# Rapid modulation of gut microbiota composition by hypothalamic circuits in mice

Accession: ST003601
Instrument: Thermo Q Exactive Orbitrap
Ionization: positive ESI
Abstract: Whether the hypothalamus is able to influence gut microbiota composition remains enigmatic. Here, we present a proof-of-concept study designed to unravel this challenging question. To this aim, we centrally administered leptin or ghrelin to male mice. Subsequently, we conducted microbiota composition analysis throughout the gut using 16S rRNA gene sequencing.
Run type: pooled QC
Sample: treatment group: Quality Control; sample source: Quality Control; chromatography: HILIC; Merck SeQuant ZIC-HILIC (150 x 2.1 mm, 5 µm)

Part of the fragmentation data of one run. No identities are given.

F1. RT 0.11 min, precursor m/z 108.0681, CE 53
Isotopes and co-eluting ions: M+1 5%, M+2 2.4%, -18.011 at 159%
{"msms": [[66.034, 643], [67.042, 722], [84.987, 579], [89.910, 563], [92.002, 999], [92.960, 621]]}

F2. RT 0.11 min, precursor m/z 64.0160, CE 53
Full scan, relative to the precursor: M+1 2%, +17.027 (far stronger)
{"msms": [[54.400, 999]]}

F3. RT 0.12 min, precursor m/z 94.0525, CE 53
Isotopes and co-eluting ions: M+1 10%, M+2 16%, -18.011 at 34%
{"msms": [[52.019, 771], [55.636, 736], [59.839, 756], [61.328, 634], [63.630, 682], [64.624, 697], [82.793, 831], [92.002, 999]]}

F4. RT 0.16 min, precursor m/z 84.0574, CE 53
{"msms": [[56.050, 999]]}

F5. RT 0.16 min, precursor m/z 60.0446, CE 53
{"msms": [[54.842, 50], [57.220, 58], [60.045, 999]]}

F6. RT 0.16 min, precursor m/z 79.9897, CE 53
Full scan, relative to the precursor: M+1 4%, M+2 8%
{"msms": [[51.652, 878], [57.971, 955], [77.845, 999]]}

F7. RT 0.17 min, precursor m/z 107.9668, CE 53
{"msms": [[57.067, 916], [90.051, 999]]}

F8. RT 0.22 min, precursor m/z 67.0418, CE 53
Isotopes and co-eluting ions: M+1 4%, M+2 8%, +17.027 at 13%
{"msms": [[54.657, 952], [54.974, 799], [58.217, 999], [61.520, 952], [63.546, 877]]}

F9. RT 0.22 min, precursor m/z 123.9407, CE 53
{"msms": [[77.091, 999], [79.055, 648], [94.055, 643], [121.073, 697]]}

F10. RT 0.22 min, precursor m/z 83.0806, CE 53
{"msms": [[55.425, 725], [58.580, 789], [63.117, 999]]}

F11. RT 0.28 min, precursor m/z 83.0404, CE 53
{"msms": [[51.265, 888], [56.496, 898], [61.317, 815], [68.313, 999], [69.352, 997], [80.779, 925]]}

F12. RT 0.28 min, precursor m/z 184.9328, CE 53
{"msms": [[55.250, 656], [55.525, 759], [60.875, 681], [61.723, 711], [87.326, 773], [89.788, 736], [92.002, 999], [112.002, 749], [135.581, 785], [147.329, 910]]}

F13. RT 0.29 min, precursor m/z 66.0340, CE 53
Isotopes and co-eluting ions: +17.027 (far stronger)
{"msms": [[58.192, 48], [66.034, 999]]}

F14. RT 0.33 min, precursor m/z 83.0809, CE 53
{"msms": [[83.060, 999]]}

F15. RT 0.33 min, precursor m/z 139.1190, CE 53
{"msms": [[64.096, 246], [92.110, 363], [98.060, 999], [121.040, 362]]}

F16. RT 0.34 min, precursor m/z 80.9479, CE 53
{"msms": [[53.998, 451], [54.034, 999]]}

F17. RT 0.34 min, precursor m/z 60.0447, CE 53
{"msms": [[55.346, 999]]}

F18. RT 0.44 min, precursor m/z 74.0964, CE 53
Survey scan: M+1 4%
{"msms": [[57.070, 55], [74.096, 999]]}

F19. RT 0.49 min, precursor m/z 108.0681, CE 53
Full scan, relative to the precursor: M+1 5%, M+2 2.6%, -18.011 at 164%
{"msms": [[51.619, 840], [52.748, 829], [53.261, 907], [59.842, 921], [86.502, 999]]}

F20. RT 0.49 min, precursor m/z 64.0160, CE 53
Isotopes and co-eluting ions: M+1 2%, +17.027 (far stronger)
{"msms": [[50.664, 681], [51.702, 735], [52.508, 656], [52.604, 841], [53.088, 643], [54.319, 850], [55.400, 659], [55.603, 771], [56.298, 699], [56.926, 809], [57.335, 677], [58.540, 708], [58.590, 686], [58.870, 660], [62.192, 803], [64.018, 999]]}

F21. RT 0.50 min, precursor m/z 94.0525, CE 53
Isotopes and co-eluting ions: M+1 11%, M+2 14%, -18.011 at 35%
{"msms": [[52.019, 725], [66.011, 428], [94.053, 999]]}

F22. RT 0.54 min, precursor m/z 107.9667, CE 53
{"msms": [[53.018, 999], [72.956, 844]]}

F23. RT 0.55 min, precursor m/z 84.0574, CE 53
{"msms": [[56.050, 999], [61.554, 376], [62.665, 385], [66.756, 453]]}

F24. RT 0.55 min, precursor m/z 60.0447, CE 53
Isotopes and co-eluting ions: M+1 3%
{"msms": [[51.596, 51], [60.045, 999]]}

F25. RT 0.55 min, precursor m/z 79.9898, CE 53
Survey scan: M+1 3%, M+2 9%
{"msms": [[53.606, 993], [55.787, 999], [62.131, 931], [77.617, 981]]}

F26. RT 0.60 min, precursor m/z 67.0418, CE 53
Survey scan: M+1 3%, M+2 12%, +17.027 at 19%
{"msms": [[59.085, 647], [60.148, 999], [64.667, 771]]}

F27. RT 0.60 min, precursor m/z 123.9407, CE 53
{"msms": [[55.083, 323], [60.047, 321], [77.091, 999]]}

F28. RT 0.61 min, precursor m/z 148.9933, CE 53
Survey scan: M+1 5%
{"msms": [[58.986, 534], [63.965, 498], [81.009, 501], [92.001, 999], [120.098, 539]]}

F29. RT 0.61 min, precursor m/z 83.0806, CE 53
{"msms": [[52.621, 764], [57.990, 829], [65.687, 999], [74.097, 835], [81.225, 998]]}

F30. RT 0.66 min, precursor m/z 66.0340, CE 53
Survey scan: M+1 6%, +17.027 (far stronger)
{"msms": [[55.332, 48], [66.034, 999]]}

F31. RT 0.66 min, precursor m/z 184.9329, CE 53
{"msms": [[59.129, 685], [76.010, 664], [142.932, 883], [157.881, 999]]}

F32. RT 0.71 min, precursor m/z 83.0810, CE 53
{"msms": [[53.335, 999], [71.469, 859]]}

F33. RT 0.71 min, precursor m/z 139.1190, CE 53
{"msms": [[92.110, 392], [93.045, 472], [98.060, 999], [110.076, 370], [121.040, 860]]}

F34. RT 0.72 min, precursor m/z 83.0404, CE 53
{"msms": [[50.439, 544], [52.526, 517], [56.526, 547], [59.694, 756], [74.097, 999]]}

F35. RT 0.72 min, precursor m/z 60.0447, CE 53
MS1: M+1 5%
{"msms": [[52.811, 999], [55.547, 857]]}

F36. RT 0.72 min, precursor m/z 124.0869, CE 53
{"msms": [[52.043, 517], [61.903, 544], [61.970, 561], [77.091, 999], [83.979, 627], [84.009, 589], [124.088, 852]]}

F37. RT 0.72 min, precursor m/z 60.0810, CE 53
{"msms": [[54.847, 11], [58.173, 15], [60.081, 999]]}

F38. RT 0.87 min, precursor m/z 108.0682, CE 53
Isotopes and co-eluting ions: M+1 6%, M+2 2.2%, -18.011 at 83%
{"msms": [[73.669, 929], [82.930, 999]]}

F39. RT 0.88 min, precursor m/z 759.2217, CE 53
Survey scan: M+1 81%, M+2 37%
{"msms": [[61.011, 91], [62.990, 111], [73.047, 294], [79.021, 192], [81.000, 77], [91.057, 999], [92.056, 60], [93.037, 46], [102.037, 45], [114.074, 348], [149.045, 79], [167.056, 165], [225.043, 109], [226.045, 46], [227.022, 122], [283.030, 66], [285.011, 43], [299.062, 138], [300.062, 71], [344.978, 55], [345.981, 45], [759.223, 693]]}

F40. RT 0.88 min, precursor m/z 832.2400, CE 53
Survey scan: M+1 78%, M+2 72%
{"msms": [[61.011, 67], [62.990, 61], [73.047, 215], [79.021, 156], [81.001, 64], [91.057, 999], [92.001, 90], [102.037, 62], [114.074, 374], [149.046, 58], [167.055, 179], [225.044, 110], [227.022, 148], [239.096, 57], [267.000, 55], [268.980, 59], [283.030, 96], [285.010, 100], [299.062, 113], [344.978, 55], [355.072, 61], [832.241, 629]]}

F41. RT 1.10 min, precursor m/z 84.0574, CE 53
{"msms": [[61.700, 999]]}

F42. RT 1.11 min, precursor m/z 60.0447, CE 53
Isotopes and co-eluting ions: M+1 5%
{"msms": [[50.533, 72], [55.801, 64], [60.045, 999]]}

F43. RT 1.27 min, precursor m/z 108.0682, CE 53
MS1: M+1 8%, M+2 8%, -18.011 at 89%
{"msms": [[59.053, 774], [63.580, 891], [64.104, 999], [78.709, 919]]}

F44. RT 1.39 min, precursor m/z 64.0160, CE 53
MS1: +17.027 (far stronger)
{"msms": [[51.141, 489], [51.358, 366], [60.696, 488], [64.018, 999]]}

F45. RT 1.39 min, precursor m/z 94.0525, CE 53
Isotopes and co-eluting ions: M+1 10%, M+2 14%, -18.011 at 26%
{"msms": [[50.408, 713], [52.019, 999], [55.733, 806], [58.822, 673], [60.891, 804], [63.153, 847], [72.847, 833], [74.107, 789]]}

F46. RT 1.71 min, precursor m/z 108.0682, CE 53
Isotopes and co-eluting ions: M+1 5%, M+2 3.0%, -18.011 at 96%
{"msms": [[51.669, 835], [51.730, 794], [53.989, 777], [58.644, 897], [68.421, 844], [88.838, 999]]}

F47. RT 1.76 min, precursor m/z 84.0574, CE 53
{"msms": [[53.003, 811], [58.156, 914], [68.605, 960], [72.333, 914], [77.184, 999]]}

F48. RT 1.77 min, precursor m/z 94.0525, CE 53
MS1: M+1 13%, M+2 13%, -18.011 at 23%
{"msms": [[52.019, 999], [56.183, 782], [67.042, 699], [70.210, 797], [72.645, 866]]}

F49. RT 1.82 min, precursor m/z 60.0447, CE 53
{"msms": [[50.799, 57], [52.974, 54], [53.514, 55], [54.508, 50], [56.971, 65], [57.662, 59], [60.045, 999]]}

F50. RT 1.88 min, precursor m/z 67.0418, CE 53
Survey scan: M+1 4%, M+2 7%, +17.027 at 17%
{"msms": [[66.034, 985], [67.029, 999]]}

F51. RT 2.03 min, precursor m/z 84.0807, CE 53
{"msms": [[56.050, 705], [84.081, 999]]}

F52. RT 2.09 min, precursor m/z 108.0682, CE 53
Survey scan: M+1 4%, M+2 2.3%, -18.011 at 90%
{"msms": [[67.725, 299], [80.730, 280], [92.004, 999]]}

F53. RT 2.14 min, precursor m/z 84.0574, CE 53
{"msms": [[55.299, 468], [56.050, 999]]}

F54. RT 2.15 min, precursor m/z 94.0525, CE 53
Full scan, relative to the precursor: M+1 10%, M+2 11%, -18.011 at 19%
{"msms": [[52.019, 675], [92.003, 999], [94.052, 930]]}

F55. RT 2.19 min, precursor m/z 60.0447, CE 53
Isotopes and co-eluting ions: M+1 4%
{"msms": [[51.015, 42], [51.201, 41], [60.045, 999]]}

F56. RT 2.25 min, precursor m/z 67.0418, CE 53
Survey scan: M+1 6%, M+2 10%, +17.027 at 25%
{"msms": [[62.075, 999]]}

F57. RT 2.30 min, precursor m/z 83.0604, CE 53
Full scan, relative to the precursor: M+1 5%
{"msms": [[53.633, 424], [83.061, 999]]}

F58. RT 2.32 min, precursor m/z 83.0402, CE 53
{"msms": [[56.050, 269], [57.070, 275], [59.049, 322], [74.096, 999]]}

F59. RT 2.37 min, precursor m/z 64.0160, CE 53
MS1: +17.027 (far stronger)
{"msms": [[54.862, 495], [55.632, 607], [58.139, 477], [62.403, 491], [64.018, 999]]}

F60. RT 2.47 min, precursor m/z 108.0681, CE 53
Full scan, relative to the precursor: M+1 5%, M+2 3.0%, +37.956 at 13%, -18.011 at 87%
{"msms": [[50.666, 230], [53.373, 242], [54.197, 225], [92.004, 999]]}
